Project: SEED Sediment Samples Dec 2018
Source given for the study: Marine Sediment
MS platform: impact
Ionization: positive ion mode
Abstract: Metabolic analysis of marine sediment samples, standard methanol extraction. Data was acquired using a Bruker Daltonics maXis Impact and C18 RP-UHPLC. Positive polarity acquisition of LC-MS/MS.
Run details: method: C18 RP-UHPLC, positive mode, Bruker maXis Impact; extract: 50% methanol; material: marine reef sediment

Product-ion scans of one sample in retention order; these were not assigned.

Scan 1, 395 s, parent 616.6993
(168.002 : 7); (289.944 : 8); (291.938 : 9); (307.264 : 15);
(318.240 : 7); (331.954 : 23); (333.952 : 9); (351.968 : 10);
(393.970 : 26); (413.977 : 13); (415.975 : 16); (455.987 : 35);
(457.986 : 8); (475.997 : 35); (477.987 : 28); (540.006 : 100);
(558.018 : 40); (616.697 : 78)

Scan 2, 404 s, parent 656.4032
(307.265 : 5); (590.363 : 4); (590.873 : 3); (654.398 : 1);
(656.403 : 100)

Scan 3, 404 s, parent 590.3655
(95.086 : 1); (133.087 : 1); (200.949 : 1); (307.263 : 6);
(308.265 : 2); (309.272 : 1); (524.323 : 1); (533.310 : 1);
(587.356 : 1); (587.859 : 1); (588.353 : 1); (590.363 : 100)

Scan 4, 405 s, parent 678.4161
(133.085 : 4); (200.958 : 4); (226.948 : 3); (307.260 : 4);
(371.166 : 4); (612.372 : 10); (612.868 : 5); (678.416 : 100)

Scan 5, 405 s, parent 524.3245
(89.059 : 1); (93.067 : 1); (95.085 : 2); (109.101 : 1);
(133.085 : 2); (184.075 : 1); (307.261 : 7); (308.264 : 2);
(309.279 : 1); (504.296 : 1); (524.324 : 100)

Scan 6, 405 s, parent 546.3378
(89.059 : 1); (90.975 : 1); (109.102 : 1); (128.953 : 1);
(307.265 : 9); (371.163 : 2); (546.337 : 100)

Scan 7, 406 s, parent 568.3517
(90.975 : 3); (158.963 : 5); (307.262 : 7); (568.350 : 100)

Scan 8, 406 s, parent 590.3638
(133.085 : 3); (144.077 : 1); (307.261 : 5); (308.260 : 1);
(524.330 : 2); (587.356 : 2); (590.364 : 100)

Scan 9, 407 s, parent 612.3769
(133.085 : 1); (158.963 : 1); (200.950 : 2); (307.263 : 4);
(308.266 : 2); (497.351 : 1); (609.370 : 1); (612.375 : 100)

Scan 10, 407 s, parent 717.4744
(715.454 : 1); (717.476 : 100)

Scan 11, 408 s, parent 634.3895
(158.962 : 2); (226.949 : 4); (307.269 : 5); (568.351 : 5);
(568.854 : 2); (630.433 : 5); (631.430 : 42); (632.431 : 6);
(634.391 : 100)

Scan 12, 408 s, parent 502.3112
(80.947 : 5); (307.263 : 14); (308.266 : 6); (499.353 : 31);
(500.354 : 11); (502.309 : 100)

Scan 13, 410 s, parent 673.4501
(158.964 : 3); (200.951 : 2); (227.209 : 3); (673.450 : 100)

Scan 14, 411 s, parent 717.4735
(226.949 : 2); (652.399 : 3); (717.474 : 100)

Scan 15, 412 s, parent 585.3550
(89.059 : 1); (133.087 : 1); (227.201 : 11); (228.204 : 1);
(519.320 : 1); (519.813 : 1); (520.311 : 1); (582.342 : 1);
(585.353 : 100)

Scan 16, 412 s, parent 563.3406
(95.084 : 1); (133.084 : 1); (158.962 : 1); (226.952 : 1);
(227.200 : 11); (228.201 : 2); (497.297 : 1); (497.809 : 1);
(560.338 : 1); (563.340 : 100)

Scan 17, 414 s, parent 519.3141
(196.086 : 1); (227.200 : 10); (228.202 : 2); (453.277 : 2);
(453.776 : 1); (517.379 : 1); (519.314 : 100)

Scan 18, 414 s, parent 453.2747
(89.060 : 1); (133.085 : 1); (174.073 : 1); (227.200 : 27);
(228.203 : 4); (450.268 : 1); (450.769 : 1); (453.274 : 100)

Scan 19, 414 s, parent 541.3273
(200.952 : 3); (227.203 : 8); (453.279 : 4); (453.778 : 2);
(475.287 : 15); (475.789 : 5); (483.270 : 4); (483.768 : 2);
(541.326 : 100)

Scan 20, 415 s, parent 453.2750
(89.059 : 2); (95.085 : 1); (133.087 : 1); (196.085 : 1);
(227.200 : 26); (228.203 : 5); (450.269 : 1); (450.770 : 2);
(453.274 : 100)

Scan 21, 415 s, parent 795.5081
(795.508 : 100)

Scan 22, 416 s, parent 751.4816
(751.482 : 100)

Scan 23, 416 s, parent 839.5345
(663.430 : 1); (707.453 : 3); (708.457 : 1); (839.534 : 100)

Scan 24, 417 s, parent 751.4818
(619.404 : 1); (751.482 : 100)

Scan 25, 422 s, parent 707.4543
(706.092 : 6); (707.457 : 100); (707.550 : 5)

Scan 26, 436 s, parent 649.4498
(133.085 : 4); (612.372 : 4); (647.438 : 3); (649.453 : 100)

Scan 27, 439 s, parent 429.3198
(80.948 : 1); (311.295 : 32); (312.299 : 7); (429.319 : 100)

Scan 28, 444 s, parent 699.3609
(90.979 : 3); (158.961 : 7); (216.924 : 3); (226.950 : 11);
(699.360 : 100)

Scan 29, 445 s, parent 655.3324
(90.976 : 5); (200.951 : 4); (262.921 : 3); (307.260 : 4);
(610.701 : 3); (655.334 : 100)

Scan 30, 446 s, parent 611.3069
(158.967 : 3); (200.953 : 9); (216.923 : 2); (607.893 : 4);
(608.678 : 2); (609.393 : 2); (611.307 : 100)

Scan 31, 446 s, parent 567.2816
(90.973 : 1); (128.952 : 1); (158.963 : 3); (226.952 : 4);
(227.202 : 1); (567.280 : 100)

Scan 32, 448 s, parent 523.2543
(128.952 : 4); (523.257 : 100)

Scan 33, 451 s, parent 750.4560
(89.059 : 2); (133.084 : 2); (158.961 : 2); (200.952 : 3);
(216.924 : 3); (307.263 : 5); (684.412 : 3); (748.842 : 2);
(750.454 : 100)

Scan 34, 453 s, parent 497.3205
(158.961 : 4); (226.953 : 5); (497.320 : 100)

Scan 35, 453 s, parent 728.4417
(89.060 : 2); (133.084 : 3); (200.953 : 3); (264.927 : 2);
(307.265 : 2); (308.267 : 3); (728.441 : 100)

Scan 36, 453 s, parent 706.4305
(90.975 : 3); (128.951 : 5); (133.089 : 3); (158.961 : 3);
(226.953 : 6); (307.263 : 4); (378.921 : 3); (603.373 : 3);
(644.007 : 6); (644.702 : 3); (670.394 : 3); (706.430 : 100)

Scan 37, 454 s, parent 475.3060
(200.950 : 7); (475.308 : 100)

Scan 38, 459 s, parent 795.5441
(200.947 : 2); (226.953 : 4); (760.965 : 2); (795.543 : 100)

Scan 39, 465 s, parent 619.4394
(287.944 : 1); (289.944 : 2); (329.962 : 1); (331.954 : 3);
(333.951 : 1); (351.964 : 1); (393.971 : 4); (395.965 : 1);
(413.975 : 2); (415.972 : 2); (455.988 : 3); (475.992 : 4);
(477.991 : 5); (478.988 : 1); (540.007 : 17); (541.006 : 1);
(558.017 : 6); (619.440 : 100)

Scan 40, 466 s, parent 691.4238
(128.953 : 5); (216.922 : 12); (226.954 : 12); (691.425 : 100)

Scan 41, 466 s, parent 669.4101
(200.951 : 10); (216.923 : 2); (226.949 : 3); (626.706 : 2);
(667.435 : 4); (669.411 : 100)

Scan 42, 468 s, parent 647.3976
(200.952 : 3); (644.008 : 4); (645.388 : 3); (647.400 : 100)

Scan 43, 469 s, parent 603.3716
(158.961 : 1); (200.954 : 1); (216.923 : 1); (262.922 : 1);
(603.371 : 100)

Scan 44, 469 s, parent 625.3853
(477.988 : 5); (540.008 : 11); (622.029 : 100); (623.033 : 28);
(625.383 : 5)

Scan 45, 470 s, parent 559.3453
(109.101 : 1); (128.952 : 1); (158.965 : 1); (216.926 : 1);
(226.949 : 1); (307.261 : 2); (559.344 : 100)

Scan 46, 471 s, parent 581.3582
(128.952 : 2); (190.924 : 2); (200.952 : 1); (515.315 : 1);
(581.360 : 100)

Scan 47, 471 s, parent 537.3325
(89.060 : 1); (200.952 : 1); (262.918 : 1); (307.263 : 3);
(535.325 : 1); (537.332 : 100)

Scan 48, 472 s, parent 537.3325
(93.068 : 1); (121.102 : 1); (200.951 : 2); (307.263 : 1);
(537.332 : 100)

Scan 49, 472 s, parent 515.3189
(89.060 : 1); (133.084 : 1); (307.265 : 2); (308.263 : 1);
(515.319 : 100)

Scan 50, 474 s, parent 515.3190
(128.951 : 3); (512.495 : 3); (515.320 : 100)

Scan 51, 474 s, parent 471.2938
(140.069 : 5); (158.964 : 5); (200.953 : 7); (216.921 : 7);
(471.291 : 100)

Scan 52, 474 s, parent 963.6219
(158.961 : 1); (216.923 : 1); (226.952 : 2); (420.887 : 1);
(963.623 : 100)

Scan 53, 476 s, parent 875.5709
(339.208 : 1); (875.571 : 100)

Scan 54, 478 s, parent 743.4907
(200.951 : 1); (743.492 : 100)

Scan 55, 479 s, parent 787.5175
(787.518 : 100)

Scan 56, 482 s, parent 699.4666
(200.954 : 5); (226.953 : 10); (419.271 : 4); (699.468 : 100)

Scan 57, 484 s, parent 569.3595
(158.964 : 3); (567.387 : 100); (569.359 : 39)

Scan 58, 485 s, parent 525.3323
(283.264 : 4); (523.360 : 60); (525.332 : 100)

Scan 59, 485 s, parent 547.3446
(216.922 : 4); (226.950 : 5); (545.393 : 2); (547.343 : 100)

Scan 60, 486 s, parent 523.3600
(128.952 : 5); (283.265 : 12); (523.360 : 100)

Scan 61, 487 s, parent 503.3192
(128.955 : 2); (283.263 : 4); (501.368 : 2); (503.318 : 100)

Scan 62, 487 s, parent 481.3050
(283.263 : 8); (479.334 : 13); (481.305 : 100)

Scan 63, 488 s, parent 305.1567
(81.070 : 6); (95.085 : 13); (109.101 : 19); (119.083 : 5);
(161.133 : 7); (305.158 : 100)

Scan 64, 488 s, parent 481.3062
(128.952 : 4); (216.922 : 8); (283.265 : 5); (481.304 : 100)

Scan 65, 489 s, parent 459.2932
(283.263 : 22); (456.289 : 21); (457.347 : 20); (457.453 : 21);
(459.294 : 100)

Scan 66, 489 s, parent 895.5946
(216.923 : 1); (218.920 : 1); (226.948 : 1); (420.892 : 1);
(895.596 : 100)

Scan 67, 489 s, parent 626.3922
(216.924 : 5); (226.951 : 5); (393.971 : 3); (456.993 : 4);
(478.996 : 4); (541.003 : 8); (542.009 : 3); (559.029 : 3);
(622.029 : 4); (623.031 : 100); (624.034 : 32); (626.393 : 23)

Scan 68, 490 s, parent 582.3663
(128.956 : 1); (200.950 : 1); (309.277 : 3); (310.284 : 1);
(582.365 : 100)

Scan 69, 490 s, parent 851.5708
(158.964 : 1); (226.948 : 1); (851.570 : 100)

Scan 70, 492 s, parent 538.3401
(128.954 : 1); (158.964 : 1); (200.951 : 3); (256.264 : 1);
(309.277 : 2); (310.279 : 1); (311.290 : 1); (538.339 : 100)

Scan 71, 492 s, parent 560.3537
(128.949 : 2); (309.280 : 3); (560.353 : 100)

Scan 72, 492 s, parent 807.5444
(90.975 : 4); (200.950 : 7); (216.921 : 4); (218.918 : 2);
(226.952 : 6); (336.924 : 2); (472.905 : 2); (807.542 : 100)

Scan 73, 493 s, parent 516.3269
(128.953 : 1); (265.253 : 1); (309.277 : 2); (516.326 : 100)

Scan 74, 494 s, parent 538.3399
(128.953 : 5); (174.951 : 4); (200.952 : 29); (206.894 : 7);
(216.921 : 12); (226.951 : 6); (309.279 : 5); (311.293 : 5);
(538.340 : 100)
